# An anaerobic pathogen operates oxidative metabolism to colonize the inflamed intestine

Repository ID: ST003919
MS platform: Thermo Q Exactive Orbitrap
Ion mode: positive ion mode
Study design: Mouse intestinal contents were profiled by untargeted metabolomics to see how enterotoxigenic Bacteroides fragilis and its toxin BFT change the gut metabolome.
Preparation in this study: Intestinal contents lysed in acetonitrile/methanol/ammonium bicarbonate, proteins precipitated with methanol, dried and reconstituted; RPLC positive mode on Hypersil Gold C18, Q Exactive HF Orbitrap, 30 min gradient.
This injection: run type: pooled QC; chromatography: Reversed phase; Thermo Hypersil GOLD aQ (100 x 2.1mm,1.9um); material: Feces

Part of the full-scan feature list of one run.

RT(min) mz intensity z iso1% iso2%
0.92 99.5313 4.9e6 - - -
0.92 102.0340 4.2e6 - - -
0.92 100.0114 3.7e6 - - -
0.92 144.9569 3.3e6 - - -
0.92 184.9856 2.8e6 - - -
0.92 139.5273 2.2e6 - - -
0.92 98.5122 2.0e6 - - -
0.92 140.9618 1.6e6 - - -
0.92 103.0504 1.6e6 - - -
0.92 124.0870 1.4e6 - - -
0.92 100.5101 1.4e6 - - -
0.92 214.9176 1.4e6 - - -
0.92 89.5453 1.2e6 - - -
0.92 112.9667 1.1e6 - - -
0.92 92.5226 1.1e6 - - -
0.92 143.9591 1.1e6 - - -
0.92 425.9528 1.0e6 - - -
0.92 268.9479 9.9e5 - - -
0.92 80.0347 9.9e5 - - -
0.92 268.0145 8.2e5 - - -
0.93 143.9969 5.2e6 - - -
0.93 94.5457 4.9e6 - - -
0.93 146.0299 3.5e6 1 13 -
0.93 234.1449 3.4e6 1 11 -
0.93 149.9529 3.0e6 - - -
0.93 125.0379 2.7e6 - - -
0.93 248.1605 2.4e6 1 15 -
0.93 261.1557 2.2e6 1 13 -
0.93 124.0412 2.1e6 - - -
0.93 113.9637 1.8e6 - - -
0.93 190.9794 1.8e6 - - -
0.93 275.1712 1.6e6 - - -
0.93 98.0138 1.4e6 - - -
0.93 129.5762 1.4e6 - - -
0.93 170.0466 8.3e5 - - -
0.93 194.9752 8.3e5 - - -
0.93 198.6032 7.7e5 - - -
0.93 246.1562 7.6e5 - - -
0.93 265.1758 7.6e5 - - -
0.93 255.9383 6.6e5 - - -
0.93 91.0247 6.6e5 - - -
0.93 204.1344 5.2e6 - - -
0.93 218.1500 4.1e6 1 9 -
0.93 115.9640 2.1e6 - - -
0.93 232.1405 1.5e6 - - -
0.93 109.5786 1.5e6 - - -
0.93 163.1078 1.5e6 - - -
0.93 171.0434 1.1e6 - - -
0.93 124.5839 1.1e6 - - -
0.93 276.1554 1.0e6 - - -
0.93 89.0087 9.6e5 - - -
0.93 218.1864 9.0e5 - - -
0.93 88.9530 7.1e5 - - -
0.93 289.1619 6.6e5 - - -
0.94 112.0869 2.9e6 - - -
0.94 88.0236 1.5e6 - - -
0.94 129.1022 1.4e6 - - -
0.94 262.1511 1.1e6 - - -
0.94 301.1507 9.2e5 - - -
0.94 138.0894 9.0e5 - - -
0.94 136.0082 8.2e5 - - -
0.94 283.1400 7.2e5 - - -
0.94 166.6002 7.0e5 - - -
0.94 133.0972 3.2e6 - - -
0.94 101.0261 2.3e6 - - -
0.94 116.0706 1.7e6 - - -
0.94 92.0431 1.6e6 - - -
0.94 234.1813 9.8e5 - - -
0.94 471.2186 9.0e5 - - -
0.94 231.0653 7.4e5 - - -
0.94 265.1118 7.1e5 - - -
0.94 301.0731 6.8e5 - - -
0.94 182.0926 8.0e5 - - -
0.94 74.5340 7.3e5 - - -
0.95 168.0769 5.0e6 1 8 -
0.95 129.0204 4.5e6 - - -
0.95 156.0769 3.5e6 - - -
0.95 131.1292 1.9e6 - - -
0.95 215.0878 1.7e6 - - -
0.95 238.1550 1.2e6 - - -
0.95 189.1710 8.7e5 - - -
0.95 160.0844 8.5e5 - - -
0.96 318.9373 1.3e6 1 25 28
0.96 161.1286 1.3e6 - - -
0.96 291.9765 8.8e5 - - -
0.96 174.1602 7.8e5 - - -
0.96 334.9146 9.6e5 - - -
0.96 266.9277 8.2e5 - - -
0.96 386.9249 7.4e5 1 32 -
0.96 402.9012 7.2e5 - - -
0.97 237.0697 1.1e6 - - -
0.97 152.9473 9.8e5 - - -
0.97 177.9962 9.1e5 - - -
0.97 470.8883 7.1e5 - - -
0.97 305.0570 7.0e5 - - -
0.97 204.9571 4.0e6 1 11 16
0.97 272.9444 3.9e6 1 15 14
0.97 220.9355 1.4e6 - - -
0.97 373.0444 6.5e5 - - -
0.97 340.9319 2.3e6 1 16 15
0.97 288.9184 2.0e6 1 15 20
0.97 424.8938 1.7e6 1 14 17
0.97 356.9062 1.6e6 1 14 23
0.97 82.0269 1.1e6 - - -
0.97 304.8951 8.6e5 - - -
0.97 440.8687 7.9e5 - - -
0.97 560.8693 7.8e5 - - -
0.97 372.8817 7.5e5 - - -
0.97 544.8942 7.0e5 - - -
0.97 304.1504 6.6e5 - - -
0.98 408.9193 1.6e6 1 18 14
0.98 492.8816 1.1e6 - - -
0.98 476.9068 1.0e6 1 25 -
0.98 164.9206 1.1e6 - - -
0.99 180.8946 8.3e5 - - -
0.99 463.0263 7.9e5 - - -
0.99 207.0508 2.1e6 - - -
0.99 343.0255 1.5e6 - - -
0.99 185.0689 9.8e5 - - -
0.99 191.0768 5.1e6 1 7 -
0.99 430.9139 4.7e6 1 6 -
0.99 462.8616 3.6e6 - - -
0.99 498.9013 2.7e6 1 10 -
0.99 582.8628 2.3e6 - - -
0.99 327.0515 2.0e6 1 9 -
0.99 598.8367 2.0e6 - - -
0.99 259.0642 1.9e6 1 9 -
0.99 566.8888 1.6e6 - - -
0.99 650.8501 1.5e6 - - -
0.99 666.8239 1.3e6 1 12 19
0.99 718.8374 1.3e6 - - -
0.99 395.0390 1.1e6 - - -
0.99 634.8763 1.1e6 - - -
0.99 734.8115 1.1e6 - - -
0.99 287.0703 1.0e6 - - -
0.99 175.1441 9.9e5 - - -
0.99 275.0380 8.9e5 - - -
0.99 802.7993 8.4e5 - - -
0.99 355.0577 8.0e5 - - -
0.99 702.8635 7.9e5 - - -
0.99 331.1475 7.0e5 - - -
0.99 786.8249 7.0e5 - - -
0.99 371.0316 6.9e5 - - -
0.99 411.0129 6.8e5 - - -
1.00 174.9382 4.3e6 - - -
1.00 394.8743 4.1e6 1 5 14
1.00 219.0830 3.7e6 - - -
1.00 514.8755 3.2e6 1 9 10
1.00 530.8494 2.2e6 - - -
1.00 614.8104 7.3e5 - - -
1.00 546.8230 8.5e5 - - -
1.01 106.9506 5.0e6 - - -
1.01 326.8868 3.8e6 - - -
1.01 235.0569 2.3e6 - - -
1.01 478.8356 1.2e6 - - -
1.01 410.8479 1.2e6 - - -
1.01 124.9227 9.9e5 - - -
1.01 267.9781 6.9e5 - - -
1.01 640.8208 6.5e5 - - -
1.01 213.0749 3.6e6 - - -
1.01 156.1497 3.4e6 1 10 -
1.01 190.9120 2.3e6 - - -
1.01 274.8733 1.6e6 - - -
1.01 436.8587 1.4e6 - - -
1.01 420.8850 1.1e6 - - -
1.01 342.8605 9.0e5 - - -
1.01 504.8460 8.1e5 - - -
1.01 268.1634 7.9e5 - - -
1.01 199.9908 7.9e5 - - -
1.01 296.0661 7.9e5 - - -
1.01 280.0922 7.7e5 - - -
1.01 171.1493 7.7e5 - - -
1.01 520.8200 7.3e5 - - -
1.01 232.8967 3.7e6 - - -
1.01 216.9229 3.4e6 - - -
1.01 266.1598 2.5e6 1 14 -
1.01 288.2282 2.5e6 - - -
1.01 80.9484 2.2e6 - - -
1.01 112.8956 1.9e6 - - -
1.01 96.9220 1.8e6 - - -
1.01 368.8716 1.8e6 - - -
1.01 248.8706 1.7e6 - - -
1.01 234.8940 1.4e6 - - -
1.01 218.0427 1.3e6 - - -
1.01 452.8325 1.1e6 - - -
1.01 260.1971 1.1e6 - - -
1.01 384.8452 1.0e6 - - -
1.01 352.8975 1.0e6 - - -
1.01 284.9102 8.5e5 - - -
1.01 82.9454 7.4e5 - - -
1.01 269.9937 7.2e5 - - -
1.01 190.0977 6.8e5 - - -
1.02 120.1019 4.1e6 - - -
1.02 370.2313 3.6e6 - - -
1.02 357.2496 3.3e6 1 17 -
1.02 170.6036 1.9e6 - - -
1.02 373.2445 1.2e6 - - -
1.02 324.2258 1.1e6 - - -
1.02 433.0930 1.1e6 - - -
1.02 300.8842 1.1e6 - - -
1.02 120.0033 1.0e6 - - -
1.02 243.1706 9.9e5 - - -
1.02 150.0139 9.6e5 - - -
1.02 285.9676 8.5e5 - - -
1.02 215.9648 8.3e5 - - -
1.02 264.8446 7.5e5 - - -
1.02 250.8680 7.5e5 - - -
1.02 122.0713 7.4e5 - - -
1.02 200.1759 7.1e5 - - -
1.02 283.9520 7.1e5 - - -
1.02 169.9859 2.5e6 - - -
1.02 281.9937 1.2e6 - - -
1.02 757.1986 1.1e6 - - -
1.02 193.9828 9.9e5 - - -
1.02 383.0766 8.7e5 - - -
1.02 271.0400 8.5e5 - - -
1.02 449.0667 7.5e5 - - -
1.02 177.0249 7.0e5 - - -
1.03 134.0189 2.2e6 - - -
1.03 214.0063 2.1e6 - - -
1.03 229.9803 1.6e6 - - -
1.03 297.9677 1.2e6 - - -
1.03 149.9929 9.4e5 - - -
1.03 103.8377 8.5e5 - - -
1.03 164.0295 8.2e5 - - -
1.03 207.9984 3.1e6 - - -
1.03 207.2068 2.2e6 - - -
1.03 178.0088 2.0e6 - - -
1.03 221.0423 1.9e6 - - -
1.03 185.9599 1.8e6 - - -
1.03 233.0422 1.6e6 - - -
1.03 104.3768 8.3e5 - - -
1.03 225.0347 7.3e5 - - -
1.03 557.1480 7.2e5 - - -
1.03 287.2441 4.4e6 1 16 -
1.03 705.1849 4.0e6 1 26 14
1.03 395.0950 3.9e6 1 21 -
1.03 455.1161 3.3e6 1 15 -
1.03 169.0584 2.9e6 - - -
1.03 186.0164 2.2e6 - - -
1.03 152.0221 2.1e6 - - -
1.03 156.0267 2.1e6 - - -
1.03 187.1260 1.7e6 - - -
1.03 155.0428 1.5e6 - - -
1.03 123.5942 1.3e6 - - -
1.03 271.0924 1.2e6 - - -
1.03 249.0370 1.1e6 - - -
1.03 185.0324 1.1e6 - - -
1.03 163.9779 1.0e6 - - -
1.03 142.0476 8.1e5 - - -
1.03 341.1433 7.6e5 - - -
1.03 309.0583 6.9e5 - - -
1.03 167.0792 6.8e5 - - -
1.04 84.0812 5.1e6 - - -
1.04 329.2181 4.1e6 1 13 -
1.04 198.0849 3.7e6 - - -
1.04 179.1285 3.2e6 - - -
1.04 214.0589 2.9e6 - - -
1.04 399.1447 2.8e6 - - -
1.04 144.6178 2.4e6 - - -
1.04 233.0632 1.9e6 - - -
1.04 213.0481 1.8e6 - - -
1.04 304.1615 1.6e6 - - -
1.04 328.1867 1.4e6 - - -
1.04 541.1735 1.2e6 - - -
1.04 284.1218 1.1e6 - - -
1.04 179.5954 1.1e6 - - -
1.04 293.0842 1.0e6 - - -
1.04 284.0854 9.4e5 - - -
1.04 447.2563 9.4e5 - - -
1.04 229.0223 8.9e5 - - -
1.04 152.0319 7.6e5 - - -
1.04 76.5771 6.9e5 - - -
1.04 199.1316 6.8e5 - - -
1.04 383.2285 6.6e5 - - -
1.04 199.0690 6.6e5 - - -
1.04 290.1458 5.1e6 - - -
1.04 244.1656 3.7e6 - - -
1.04 274.1872 3.7e6 - - -
1.04 289.1506 2.5e6 - - -
1.04 221.1860 2.5e6 - - -
1.04 338.2203 2.0e6 - - -
1.04 353.2180 2.0e6 - - -
1.04 146.0813 1.6e6 - - -
1.04 194.6497 1.5e6 - - -
1.04 275.1350 1.3e6 - - -
1.04 225.1234 1.3e6 - - -
1.04 145.0972 1.3e6 - - -
1.04 76.0758 1.2e6 - - -
1.04 263.0738 1.0e6 - - -
1.04 273.1193 1.0e6 - - -
1.04 224.1130 8.7e5 - - -
1.04 243.1452 8.6e5 - - -
1.04 137.0711 8.3e5 - - -
1.04 332.0952 8.0e5 - - -
1.04 270.0695 8.0e5 - - -
1.04 152.1242 7.8e5 - - -
1.04 340.2171 7.7e5 - - -
1.04 851.2618 7.6e5 - - -
1.04 341.1066 7.4e5 - - -
1.04 255.1452 7.1e5 - - -
1.04 174.0874 7.1e5 - - -
1.04 347.1673 6.7e5 - - -
1.04 186.1238 6.5e5 - - -
1.05 172.1193 3.8e6 - - -
1.05 133.0608 3.0e6 - - -
1.05 276.1553 2.8e6 - - -
1.05 76.0394 2.6e6 - - -
1.05 272.1715 2.4e6 - - -
1.05 342.1397 2.0e6 - - -
1.05 259.1401 1.8e6 - - -
1.05 317.1453 1.5e6 - - -
1.05 253.1293 1.4e6 - - -
1.05 377.1665 1.4e6 - - -
1.05 405.1729 1.3e6 - - -
1.05 286.1396 1.2e6 - - -
1.05 309.1655 1.2e6 - - -
1.05 188.1156 1.1e6 - - -
1.05 391.1829 1.1e6 - - -
1.05 261.1194 9.7e5 - - -
1.05 402.1614 9.3e5 - - -
1.05 271.1036 9.2e5 - - -
1.05 303.1663 8.3e5 - - -
1.05 199.0826 7.7e5 - - -
1.05 273.0751 7.4e5 - - -
1.05 137.5974 6.8e5 - - -
1.05 363.1873 6.7e5 - - -
1.05 159.0765 5.2e6 - - -
1.05 814.2816 4.3e6 1 47 -
1.05 176.1394 4.2e6 - - -
1.05 357.2242 4.0e6 1 17 -
1.05 106.0499 3.9e6 - - -
1.05 266.1234 3.0e6 - - -
1.05 304.1503 2.7e6 - - -
1.05 252.1077 1.8e6 - - -
1.05 207.0975 1.7e6 - - -
1.05 254.1135 1.4e6 - - -
1.05 234.1084 1.4e6 - - -
1.05 164.0918 1.3e6 - - -
1.05 247.1400 1.2e6 - - -
1.05 400.1466 9.4e5 - - -
1.05 323.1450 9.3e5 - - -
1.05 291.1553 9.1e5 - - -
1.05 358.2083 9.1e5 - - -
1.05 624.2341 9.0e5 - - -
1.05 800.2651 8.7e5 - - -
1.05 149.0577 8.4e5 - - -
1.05 429.2455 8.3e5 - - -
1.05 271.1512 8.3e5 - - -
1.05 86.0604 8.3e5 - - -
1.05 456.1824 8.3e5 - - -
1.05 277.1395 8.1e5 - - -
1.05 468.1381 7.7e5 - - -
1.05 419.1884 7.3e5 - - -
1.05 213.1234 7.2e5 - - -
1.05 756.2744 7.1e5 - - -
1.05 165.1130 6.8e5 - - -
1.05 358.1968 6.8e5 - - -
1.05 446.1870 6.8e5 - - -
1.05 270.1004 6.6e5 - - -
1.05 345.1767 6.5e5 - - -
1.05 115.0632 4.8e6 - - -
1.05 134.0811 4.3e6 - - -
1.05 248.0877 4.0e6 - - -
1.05 177.0870 4.0e6 - - -
1.05 221.0768 3.6e6 - - -
1.05 258.1093 2.6e6 - - -
1.05 173.0558 2.6e6 - - -
1.05 278.1531 2.3e6 - - -
1.05 317.2183 2.2e6 - - -
1.05 88.0397 2.1e6 - - -
1.05 333.2131 2.0e6 - - -
1.05 476.1610 1.8e6 - - -
1.05 638.2135 1.7e6 - - -
1.05 180.0866 1.7e6 - - -
1.05 360.2237 1.7e6 - - -
1.05 462.1815 1.6e6 - - -
1.05 189.0871 1.6e6 - - -
1.05 74.0600 1.5e6 - - -
1.05 333.1767 1.5e6 - - -
1.05 457.1665 1.4e6 - - -
1.05 244.1404 1.3e6 - - -
1.05 187.6236 1.3e6 - - -
1.05 564.2134 1.3e6 - - -
1.05 482.1977 1.3e6 - - -
1.05 339.1398 1.2e6 - - -
1.05 188.0666 1.2e6 - - -
1.05 252.1443 1.1e6 - - -
1.05 295.1137 1.1e6 - - -
1.05 594.2233 1.1e6 - - -
1.05 374.2396 1.1e6 - - -
1.05 181.1078 1.0e6 - - -
1.05 325.1604 1.0e6 - - -
1.05 305.1091 9.7e5 - - -
1.05 273.1556 9.6e5 - - -
1.05 445.2404 9.6e5 - - -
1.05 74.0237 8.2e5 - - -
1.05 74.0712 8.1e5 - - -
1.05 335.1195 8.1e5 - - -
1.05 87.0444 7.5e5 - - -
